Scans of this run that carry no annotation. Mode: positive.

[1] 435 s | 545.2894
m/z = 142.939 ab = 602
m/z = 144.935 ab = 29
m/z = 160.950 ab = 35
m/z = 184.074 ab = 38
m/z = 542.344 ab = 37
m/z = 543.276 ab = 38
m/z = 545.288 ab = 999

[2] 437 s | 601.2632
m/z = 198.962 ab = 16
m/z = 200.954 ab = 10
m/z = 228.979 ab = 8
m/z = 270.987 ab = 72
m/z = 288.998 ab = 37
m/z = 289.998 ab = 9
m/z = 345.022 ab = 49
m/z = 541.336 ab = 18
m/z = 545.295 ab = 21
m/z = 601.263 ab = 999

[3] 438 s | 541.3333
m/z = 111.045 ab = 55
m/z = 135.003 ab = 65
m/z = 142.939 ab = 382
m/z = 184.073 ab = 83
m/z = 200.951 ab = 85
m/z = 239.238 ab = 44
m/z = 459.343 ab = 62
m/z = 541.334 ab = 999

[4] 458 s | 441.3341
m/z = 331.112 ab = 34
m/z = 441.333 ab = 999

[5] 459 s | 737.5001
m/z = 124.999 ab = 30
m/z = 184.073 ab = 999
m/z = 185.077 ab = 87
m/z = 200.951 ab = 30
m/z = 734.568 ab = 39
m/z = 735.574 ab = 32
m/z = 737.503 ab = 566

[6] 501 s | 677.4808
m/z = 184.072 ab = 51
m/z = 200.953 ab = 107
m/z = 226.950 ab = 55
m/z = 336.928 ab = 40
m/z = 677.480 ab = 999

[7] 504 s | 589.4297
m/z = 184.888 ab = 34
m/z = 385.174 ab = 37
m/z = 587.550 ab = 27
m/z = 589.429 ab = 999

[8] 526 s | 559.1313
m/z = 184.888 ab = 66
m/z = 216.921 ab = 28
m/z = 223.063 ab = 40
m/z = 301.062 ab = 29
m/z = 559.131 ab = 999

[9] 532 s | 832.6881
m/z = 184.073 ab = 999
m/z = 282.280 ab = 359
m/z = 283.281 ab = 137
m/z = 634.609 ab = 142
m/z = 649.513 ab = 121
m/z = 652.624 ab = 823
m/z = 653.627 ab = 470
m/z = 654.626 ab = 135
m/z = 670.632 ab = 453
m/z = 671.636 ab = 169

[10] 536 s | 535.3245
m/z = 184.887 ab = 59
m/z = 281.298 ab = 34
m/z = 282.279 ab = 242
m/z = 299.306 ab = 41
m/z = 479.261 ab = 114
m/z = 535.324 ab = 999

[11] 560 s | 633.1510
m/z = 145.048 ab = 29
m/z = 158.962 ab = 20
m/z = 184.893 ab = 21
m/z = 301.064 ab = 21
m/z = 631.474 ab = 22
m/z = 633.149 ab = 999

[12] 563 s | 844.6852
m/z = 184.074 ab = 857
m/z = 290.284 ab = 202
m/z = 308.296 ab = 712
m/z = 326.305 ab = 147
m/z = 646.614 ab = 172
m/z = 656.565 ab = 187
m/z = 664.623 ab = 999
m/z = 665.626 ab = 659
m/z = 682.635 ab = 638
m/z = 683.643 ab = 414

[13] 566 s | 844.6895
m/z = 184.073 ab = 810
m/z = 290.283 ab = 175
m/z = 308.294 ab = 419
m/z = 326.305 ab = 303
m/z = 646.618 ab = 227
m/z = 664.624 ab = 999
m/z = 665.625 ab = 583
m/z = 666.628 ab = 159
m/z = 682.637 ab = 854
m/z = 683.638 ab = 266

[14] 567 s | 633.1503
m/z = 127.039 ab = 51
m/z = 184.888 ab = 48
m/z = 631.377 ab = 39
m/z = 633.149 ab = 999

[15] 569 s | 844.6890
m/z = 184.074 ab = 442
m/z = 290.284 ab = 138
m/z = 308.296 ab = 419
m/z = 326.305 ab = 270
m/z = 646.616 ab = 149
m/z = 647.619 ab = 115
m/z = 664.626 ab = 999
m/z = 665.627 ab = 526
m/z = 682.631 ab = 578
m/z = 683.637 ab = 408

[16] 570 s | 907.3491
m/z = 184.074 ab = 31
m/z = 184.889 ab = 30
m/z = 283.013 ab = 27
m/z = 907.351 ab = 999

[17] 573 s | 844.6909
m/z = 184.072 ab = 633
m/z = 290.286 ab = 230
m/z = 308.296 ab = 513
m/z = 326.305 ab = 158
m/z = 646.618 ab = 163
m/z = 664.625 ab = 999
m/z = 665.629 ab = 459
m/z = 666.631 ab = 151
m/z = 682.635 ab = 665
m/z = 683.638 ab = 308

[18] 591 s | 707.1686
m/z = 80.949 ab = 22
m/z = 184.073 ab = 29
m/z = 184.889 ab = 23
m/z = 284.816 ab = 46
m/z = 313.270 ab = 22
m/z = 356.072 ab = 19
m/z = 357.071 ab = 18
m/z = 704.626 ab = 47
m/z = 705.531 ab = 19
m/z = 707.169 ab = 999

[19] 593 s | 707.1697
m/z = 184.072 ab = 114
m/z = 284.815 ab = 69
m/z = 313.277 ab = 36
m/z = 704.617 ab = 89
m/z = 705.628 ab = 41
m/z = 707.168 ab = 999

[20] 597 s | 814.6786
m/z = 184.073 ab = 999
m/z = 252.269 ab = 163
m/z = 264.268 ab = 629
m/z = 265.272 ab = 161
m/z = 604.607 ab = 67
m/z = 616.602 ab = 286
m/z = 617.607 ab = 156
m/z = 618.620 ab = 63
m/z = 634.609 ab = 169
m/z = 796.666 ab = 76

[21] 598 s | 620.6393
m/z = 331.954 ab = 100
m/z = 393.970 ab = 228
m/z = 413.976 ab = 135
m/z = 415.972 ab = 92
m/z = 455.987 ab = 200
m/z = 475.995 ab = 225
m/z = 477.989 ab = 372
m/z = 540.006 ab = 999
m/z = 541.012 ab = 106
m/z = 558.017 ab = 300

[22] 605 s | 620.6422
m/z = 331.954 ab = 94
m/z = 393.972 ab = 181
m/z = 413.978 ab = 119
m/z = 415.973 ab = 134
m/z = 455.986 ab = 180
m/z = 475.994 ab = 202
m/z = 477.990 ab = 419
m/z = 540.007 ab = 999
m/z = 541.011 ab = 116
m/z = 558.018 ab = 366

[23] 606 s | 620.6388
m/z = 331.956 ab = 134
m/z = 393.970 ab = 192
m/z = 413.976 ab = 166
m/z = 415.973 ab = 119
m/z = 455.989 ab = 215
m/z = 475.993 ab = 215
m/z = 477.990 ab = 430
m/z = 540.007 ab = 999
m/z = 541.009 ab = 157
m/z = 558.017 ab = 367

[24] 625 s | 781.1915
m/z = 107.968 ab = 31
m/z = 184.076 ab = 41
m/z = 226.953 ab = 47
m/z = 284.809 ab = 65
m/z = 299.071 ab = 34
m/z = 342.770 ab = 48
m/z = 355.070 ab = 68
m/z = 781.189 ab = 999

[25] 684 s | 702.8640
m/z = 90.978 ab = 66
m/z = 158.964 ab = 315
m/z = 200.954 ab = 80
m/z = 226.951 ab = 999
m/z = 227.955 ab = 81
m/z = 294.936 ab = 74
m/z = 362.924 ab = 117
m/z = 430.916 ab = 31

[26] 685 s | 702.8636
m/z = 90.977 ab = 73
m/z = 158.964 ab = 241
m/z = 200.952 ab = 36
m/z = 226.951 ab = 999
m/z = 294.937 ab = 54
m/z = 362.927 ab = 106
m/z = 430.914 ab = 38

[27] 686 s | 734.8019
m/z = 90.977 ab = 79
m/z = 158.964 ab = 331
m/z = 184.073 ab = 38
m/z = 200.952 ab = 42
m/z = 226.951 ab = 999
m/z = 227.956 ab = 30
m/z = 294.936 ab = 68
m/z = 362.927 ab = 140
m/z = 430.911 ab = 35

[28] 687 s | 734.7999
m/z = 90.977 ab = 66
m/z = 158.964 ab = 345
m/z = 184.071 ab = 44
m/z = 200.952 ab = 33
m/z = 226.951 ab = 999
m/z = 227.953 ab = 36
m/z = 294.940 ab = 47
m/z = 362.929 ab = 137

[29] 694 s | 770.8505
m/z = 90.977 ab = 65
m/z = 158.964 ab = 175
m/z = 200.952 ab = 61
m/z = 226.951 ab = 999
m/z = 294.938 ab = 76
m/z = 362.926 ab = 236
m/z = 430.915 ab = 117
m/z = 700.621 ab = 46
m/z = 704.611 ab = 91
m/z = 705.621 ab = 58

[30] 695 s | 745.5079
m/z = 83.061 ab = 999
m/z = 84.068 ab = 64
m/z = 158.963 ab = 190
m/z = 200.952 ab = 715
m/z = 226.952 ab = 388
m/z = 270.978 ab = 132
m/z = 336.926 ab = 261
m/z = 362.925 ab = 74
m/z = 404.914 ab = 93
m/z = 685.438 ab = 91

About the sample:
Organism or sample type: Kyphosus hawaiiensis
Instrument: maXis
Study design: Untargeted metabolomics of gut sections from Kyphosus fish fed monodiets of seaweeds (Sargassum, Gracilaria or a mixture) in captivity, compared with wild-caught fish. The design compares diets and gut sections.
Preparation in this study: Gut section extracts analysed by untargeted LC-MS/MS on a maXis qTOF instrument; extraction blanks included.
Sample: setting: farmed; treatment: mixed Sargassum and Gracilaria diet; material: stomach
Study: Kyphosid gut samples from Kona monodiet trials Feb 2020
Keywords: fish, seaweed, digestion, metabolomics
MassIVE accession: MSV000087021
